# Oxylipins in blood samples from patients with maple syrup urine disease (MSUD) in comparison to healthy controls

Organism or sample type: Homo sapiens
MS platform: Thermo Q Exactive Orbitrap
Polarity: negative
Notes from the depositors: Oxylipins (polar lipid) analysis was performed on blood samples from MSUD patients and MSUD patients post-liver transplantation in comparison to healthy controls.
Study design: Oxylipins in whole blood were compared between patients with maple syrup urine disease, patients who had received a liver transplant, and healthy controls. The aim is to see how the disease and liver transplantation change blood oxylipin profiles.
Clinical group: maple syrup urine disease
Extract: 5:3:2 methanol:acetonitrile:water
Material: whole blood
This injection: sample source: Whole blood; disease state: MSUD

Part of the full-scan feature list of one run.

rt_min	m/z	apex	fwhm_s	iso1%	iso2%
0.37	106.040	1.0e7	12	6	-
0.37	122.035	1.8e6	17	5	-
0.37	148.051	1.7e6	15	7	-
0.37	163.062	1.3e6	15	9	-
0.37	134.035	1.3e6	18	7	-
0.37	140.045	8.5e5	17	-	-
0.37	107.035	8.5e5	19	-	-
0.37	149.046	5.3e5	15	-	-
0.37	189.077	5.0e5	18	-	-
0.37	152.045	6.5e5	13	-	-
0.37	147.067	4.7e5	23	-	-
0.38	136.050	1.9e6	17	7	-
0.38	145.051	9.5e5	21	8	-
0.38	137.034	7.4e5	15	-	-
0.38	164.046	7.1e5	14	-	-
0.38	175.062	6.8e5	14	9	-
0.38	166.061	6.2e5	18	-	-
0.38	118.040	6.1e5	18	-	-
0.38	159.067	5.3e5	24	-	-
0.38	133.051	4.9e5	19	-	-
0.38	119.024	4.8e5	14	-	-
0.38	132.055	1.2e6	24	-	-
0.45	116.927	6.9e6	13	-	-
0.47	131.035	5.1e5	26	-	-
0.51	158.977	1.0e7	1	-	-
0.52	164.934	2.0e6	4	13	15
0.52	136.939	5.6e5	4	-	-
0.54	158.978	2.4e7	5	2	15
0.54	130.982	6.7e6	5	2	14
0.54	159.978	2.9e6	5	16	-
0.54	278.915	1.0e6	4	24	34
0.54	131.983	8.3e5	5	13	-
0.55	386.940	4.5e6	4	-	-
0.55	388.937	1.6e6	4	36	15
0.55	500.920	8.4e5	4	-	-
0.55	502.918	5.2e5	3	42	24
0.55	272.959	2.5e7	4	27	27
0.55	288.937	1.3e7	4	14	14
0.55	402.917	6.0e6	3	30	26
0.55	304.914	2.2e6	3	5	-
0.55	387.941	1.9e6	4	-	-
0.55	418.895	1.9e6	3	17	20
0.55	262.930	1.7e6	4	26	56
0.55	516.897	1.7e6	3	46	45
0.55	532.875	1.0e6	3	34	28
0.55	294.893	6.3e5	4	-	-
0.55	472.925	5.7e5	3	-	-
0.55	501.921	5.0e5	3	-	-
0.55	278.908	4.8e5	4	-	-
0.55	276.954	4.6e5	4	-	-
0.56	174.955	1.4e7	5	3	1
0.56	244.964	2.8e6	4	26	26
0.56	146.960	2.3e6	5	-	-
0.56	114.987	8.2e5	5	12	-
0.57	470.904	8.7e5	4	33	29
0.57	486.881	4.9e5	2	-	-
0.57	259.079	4.6e5	2	-	-
0.58	356.924	1.3e6	2	-	-
0.58	340.947	1.2e6	2	28	22
0.58	226.966	7.2e6	2	12	14
0.58	294.954	2.6e6	1	-	-
0.58	378.915	2.4e6	1	-	-
0.58	424.909	2.0e6	1	-	-
0.58	440.884	1.5e6	1	-	-
0.58	508.871	1.0e6	1	-	-
0.58	408.934	8.1e5	2	-	-
0.58	242.944	7.9e5	2	-	-
0.58	524.847	5.4e5	1	-	-
0.58	145.097	4.6e5	2	-	-
0.59	112.984	7.0e6	1	-	-
0.59	394.889	2.2e6	1	-	-
0.59	310.928	2.1e6	1	-	-
0.59	242.940	1.4e6	1	-	-
0.59	264.935	1.2e6	1	-	-
0.59	248.961	9.5e5	1	-	-
0.59	326.902	9.2e5	1	-	-
0.59	180.972	8.4e5	2	-	-
0.59	410.864	8.3e5	1	-	-
0.59	280.908	7.9e5	2	-	-
0.59	348.896	7.9e5	1	-	-
0.59	196.946	6.0e5	2	-	-
0.59	128.958	3.3e6	5	-	-
0.59	216.937	7.7e5	2	-	-
0.59	338.867	5.0e5	2	-	-
0.60	148.949	2.4e6	3	12	46
0.60	348.001	1.2e6	3	-	-
0.60	164.926	9.4e5	3	-	-
0.60	270.880	5.8e5	3	-	-
0.60	254.906	5.5e5	3	-	-
0.60	120.954	5.1e5	3	-	-
0.61	225.061	3.5e6	6	-	-
0.61	140.917	9.6e5	6	-	-
0.63	264.952	2.5e7	3	4	2
0.63	338.989	2.0e7	3	7	2
0.63	166.974	2.7e6	3	-	-
0.63	157.011	2.6e6	5	-	-
0.63	286.934	2.5e6	3	-	-
0.63	565.048	1.2e6	3	19	-
0.63	138.920	1.2e6	6	-	-
0.63	172.985	9.0e5	4	-	-
